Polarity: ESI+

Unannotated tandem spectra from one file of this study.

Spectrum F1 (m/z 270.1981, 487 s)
-----
104.107 100.0,
60.081 4.2
-----

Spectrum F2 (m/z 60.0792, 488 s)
-----
43.016 100.0,
44.048 49.2,
42.032 10.2,
60.081 4.1
-----

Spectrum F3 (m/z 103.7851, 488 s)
-----
60.081 100.0,
58.065 66.7,
44.050 36.3,
45.034 31.5,
59.072 7.2,
45.056 3.3,
43.017 2.1,
42.035 1.5
-----

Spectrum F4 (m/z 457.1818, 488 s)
-----
104.106 100.0
-----

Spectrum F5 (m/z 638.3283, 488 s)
-----
184.062 100.0,
339.291 62.1,
202.072 33.5,
339.275 18.1,
312.250 4.4,
576.347 4.4,
532.296 2.9,
558.315 2.9,
114.045 1.5,
220.075 1.5,
311.252 1.5,
351.046 1.2,
410.957 1.2
-----

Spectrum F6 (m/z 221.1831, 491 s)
-----
104.107 100.0,
60.080 6.4,
45.033 1.1
-----

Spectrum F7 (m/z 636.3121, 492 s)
-----
337.278 100.0,
184.056 40.7,
202.074 30.3,
118.078 10.0,
184.041 10.0,
337.245 10.0,
551.087 10.0,
494.487 8.7,
538.521 8.7
-----

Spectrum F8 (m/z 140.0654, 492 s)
-----
98.974 100.0,
54.985 84.7,
71.953 7.8,
43.028 5.9,
98.075 5.9,
56.964 3.8,
70.063 1.6
-----

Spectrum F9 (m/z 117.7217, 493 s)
-----
58.065 100.0,
59.072 24.8,
42.033 1.1
-----

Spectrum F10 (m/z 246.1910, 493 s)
-----
70.064 100.0,
112.088 60.9,
118.084 54.0,
119.088 3.4,
129.105 3.4,
59.070 1.7,
105.113 1.5,
115.890 1.5,
193.847 1.5
-----

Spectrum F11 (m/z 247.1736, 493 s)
-----
118.087 100.0,
70.064 40.6,
112.088 22.7,
130.097 19.2,
58.064 2.7,
59.072 2.5,
104.107 1.7
-----

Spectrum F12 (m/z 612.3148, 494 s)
-----
184.060 100.0,
202.072 75.9,
313.282 49.5,
357.070 44.8,
355.055 22.9,
221.086 17.1,
147.064 11.5,
223.082 11.5,
356.060 11.5,
140.072 5.6,
266.992 5.6,
281.042 5.6,
343.011 5.6,
400.983 5.6,
415.025 5.6,
499.114 5.6,
506.269 5.6,
176.070 4.9,
217.995 4.9,
297.083 4.9,
328.966 4.9,
470.030 4.9,
554.210 4.9,
594.305 4.9
-----

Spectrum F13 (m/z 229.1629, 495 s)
-----
70.064 100.0,
87.044 9.1,
99.006 9.1,
118.085 9.1,
86.093 4.4,
102.936 4.4,
57.035 3.9,
193.109 3.9
-----

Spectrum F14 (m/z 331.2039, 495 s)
-----
98.982 100.0,
331.208 36.7,
62.962 6.0,
100.987 6.0,
202.166 6.0,
232.165 2.9,
165.996 2.6,
272.147 2.6
-----

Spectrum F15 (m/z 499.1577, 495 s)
-----
499.158 100.0,
280.052 33.1,
481.134 33.1,
369.086 16.2,
425.081 16.2,
463.116 16.2,
265.032 14.2,
378.011 14.2
-----

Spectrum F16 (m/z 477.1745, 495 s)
-----
258.065 100.0,
477.176 45.8,
459.158 34.1,
347.118 22.9,
385.160 11.2,
411.130 11.2,
417.090 11.2,
441.139 11.2,
147.062 9.8,
222.092 9.8,
337.152 9.8,
374.235 9.8
-----

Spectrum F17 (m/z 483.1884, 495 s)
-----
104.106 100.0,
264.076 37.7,
465.171 11.5,
264.044 2.8,
409.093 2.8
-----

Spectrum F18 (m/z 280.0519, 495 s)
-----
150.026 100.0,
149.021 84.1,
57.069 33.6,
58.074 5.1,
59.061 5.1,
45.033 1.5
-----

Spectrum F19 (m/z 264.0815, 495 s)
-----
45.045 100.0,
118.085 100.0,
99.055 67.1,
216.063 67.1,
117.001 32.9,
190.005 32.9,
264.083 32.9,
56.050 28.8,
129.068 28.8,
187.068 28.8
-----

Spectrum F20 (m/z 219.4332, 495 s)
-----
98.026 100.0,
67.055 49.0,
82.064 49.0,
121.100 49.0,
157.067 49.0,
174.051 49.0,
203.140 49.0,
135.032 42.8,
187.104 42.8
-----

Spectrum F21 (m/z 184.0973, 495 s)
-----
82.999 100.0,
101.006 17.6,
101.955 14.2,
83.997 10.7,
97.058 6.9,
111.003 6.9,
124.075 6.9,
58.069 2.9
-----

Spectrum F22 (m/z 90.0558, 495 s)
-----
41.041 100.0
-----

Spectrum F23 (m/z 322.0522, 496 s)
-----
112.086 100.0,
130.095 53.0,
70.064 42.6,
264.082 10.4,
98.977 9.1,
118.093 9.1,
216.058 9.1
-----

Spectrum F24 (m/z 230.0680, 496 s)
-----
98.975 100.0,
58.063 40.2,
70.065 40.2,
56.964 19.7,
95.085 17.2
-----

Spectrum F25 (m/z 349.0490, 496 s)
-----
246.067 100.0,
264.078 100.0,
70.061 24.5,
112.077 24.5,
130.098 24.5,
86.910 21.4,
199.092 21.4,
219.815 21.4
-----

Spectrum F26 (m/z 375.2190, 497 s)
-----
173.131 100.0,
171.156 4.9,
99.114 4.3,
129.105 4.3,
190.005 4.3,
237.126 4.3,
330.076 4.3
-----

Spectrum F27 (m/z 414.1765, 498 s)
-----
156.074 100.0,
110.071 67.1,
105.120 28.8,
131.100 28.8,
202.118 28.8,
239.108 28.8
-----

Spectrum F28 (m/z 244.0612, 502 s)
-----
118.085 100.0,
127.098 26.9,
118.079 20.0,
110.067 13.4,
127.087 6.6,
58.066 5.8
-----

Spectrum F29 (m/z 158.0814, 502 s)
-----
98.975 100.0,
54.984 73.8,
57.935 30.4,
70.064 24.4,
44.048 12.2,
84.081 12.2,
143.070 6.0,
61.027 5.2,
74.938 5.2,
102.092 5.2
-----

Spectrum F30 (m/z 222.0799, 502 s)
-----
87.043 100.0,
98.975 31.9,
112.076 10.3,
43.017 10.2,
158.083 5.0,
74.025 2.9,
56.051 2.3,
82.065 2.3,
89.060 1.3
-----

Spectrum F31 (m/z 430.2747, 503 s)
-----
430.276 100.0,
258.167 50.0,
147.062 24.5,
172.132 24.5,
172.134 24.5,
244.143 24.5,
244.145 24.5,
286.215 24.5,
56.049 21.4,
72.079 21.4,
210.155 21.4,
288.141 21.4
-----

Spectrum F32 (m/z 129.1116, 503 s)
-----
70.065 100.0,
41.040 2.6,
43.030 2.6,
69.067 1.7
-----

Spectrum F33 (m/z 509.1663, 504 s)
-----
130.098 100.0,
112.086 39.7,
70.063 11.0
-----

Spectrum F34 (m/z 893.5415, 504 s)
-----
893.551 100.0,
778.487 18.2,
707.463 13.0,
778.459 13.0,
610.372 6.3,
364.102 2.6,
769.955 2.6
-----

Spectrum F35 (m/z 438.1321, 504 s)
-----
130.097 100.0,
112.086 56.5,
70.063 35.4,
59.064 2.7,
89.058 2.7,
133.085 1.8
-----

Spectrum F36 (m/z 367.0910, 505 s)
-----
59.060 100.0,
42.034 4.5
-----

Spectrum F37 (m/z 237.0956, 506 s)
-----
125.071 100.0,
110.068 59.8,
59.047 19.7,
107.059 19.7,
109.055 19.7,
174.894 19.7,
84.059 17.2,
99.090 17.2,
122.094 17.2,
178.071 17.2
-----

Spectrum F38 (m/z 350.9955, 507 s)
-----
112.085 100.0,
59.056 49.0,
130.094 49.0,
98.982 42.8,
315.214 42.8
-----

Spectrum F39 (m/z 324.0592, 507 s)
-----
113.034 100.0,
195.005 58.1,
98.982 16.6,
46.065 6.2,
164.995 6.2,
136.038 4.6,
179.042 4.6,
59.060 3.1,
307.037 3.1,
59.047 1.5,
164.986 1.5,
177.131 1.5,
92.054 1.3
-----

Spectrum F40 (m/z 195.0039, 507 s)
-----
163.038 100.0,
59.059 49.0,
135.043 49.0,
57.043 42.8,
73.063 42.8,
153.912 42.8
-----

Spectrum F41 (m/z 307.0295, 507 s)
-----
113.030 100.0,
98.984 67.1,
110.023 32.9,
136.036 32.9,
163.037 32.9,
179.038 32.9,
79.053 28.8,
148.991 28.8,
218.053 28.8
-----

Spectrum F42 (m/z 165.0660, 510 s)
-----
124.039 100.0,
82.998 87.1,
80.049 33.2,
42.034 19.0,
78.035 11.6,
106.030 5.9,
111.003 4.7,
101.004 1.9,
82.052 1.2
-----

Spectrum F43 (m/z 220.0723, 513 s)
-----
146.025 100.0,
86.992 74.5,
42.034 50.0,
59.057 50.0,
76.019 50.0,
129.064 50.0,
205.153 50.0,
74.006 24.5,
85.063 24.5,
100.018 24.5,
115.057 24.5,
116.020 24.5,
102.045 21.4,
107.062 21.4,
137.085 21.4,
161.082 21.4,
176.106 21.4,
189.134 21.4
-----

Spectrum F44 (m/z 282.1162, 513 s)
-----
150.075 100.0,
98.974 5.0,
150.030 2.4,
73.045 2.1,
101.100 2.1,
127.081 2.1,
199.057 2.1,
218.084 2.1
-----

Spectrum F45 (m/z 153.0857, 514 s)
-----
67.029 100.0,
43.029 65.9,
136.061 56.1,
113.067 29.5,
94.040 27.6,
109.049 15.4,
44.034 12.3,
86.053 6.2,
111.068 6.2,
119.034 6.2,
60.060 3.0,
70.041 3.0,
125.102 3.0,
54.983 2.6,
107.090 2.6
-----

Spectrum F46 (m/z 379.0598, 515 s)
-----
334.084 100.0,
70.064 50.0
-----

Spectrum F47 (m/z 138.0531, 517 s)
-----
94.063 100.0,
92.048 97.5,
138.054 81.8,
78.034 43.3,
65.039 17.6,
93.055 12.7,
79.043 10.2,
120.043 10.2,
67.055 7.6,
42.036 5.1,
52.032 2.5,
65.033 2.5,
123.073 2.5,
105.067 2.2
-----

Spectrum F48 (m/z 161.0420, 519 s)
-----
70.066 100.0,
42.033 17.7,
68.049 17.7,
78.037 17.7,
91.052 17.7,
41.037 8.7,
115.031 8.7,
120.054 8.7,
55.018 7.6,
89.021 7.6
-----

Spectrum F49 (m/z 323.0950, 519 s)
-----
112.085 100.0,
98.975 50.0,
70.064 24.5,
97.037 24.5,
130.089 24.5,
106.968 21.4,
154.935 21.4,
186.970 21.4,
281.957 21.4
-----

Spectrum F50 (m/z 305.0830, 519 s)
-----
59.060 100.0,
112.120 67.1,
97.027 32.9,
97.029 32.9,
45.035 28.8,
121.103 28.8
-----

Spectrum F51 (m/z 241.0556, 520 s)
-----
98.974 100.0,
59.058 1.7,
158.975 1.7,
43.057 1.5,
95.080 1.5,
111.015 1.5,
148.089 1.5
-----
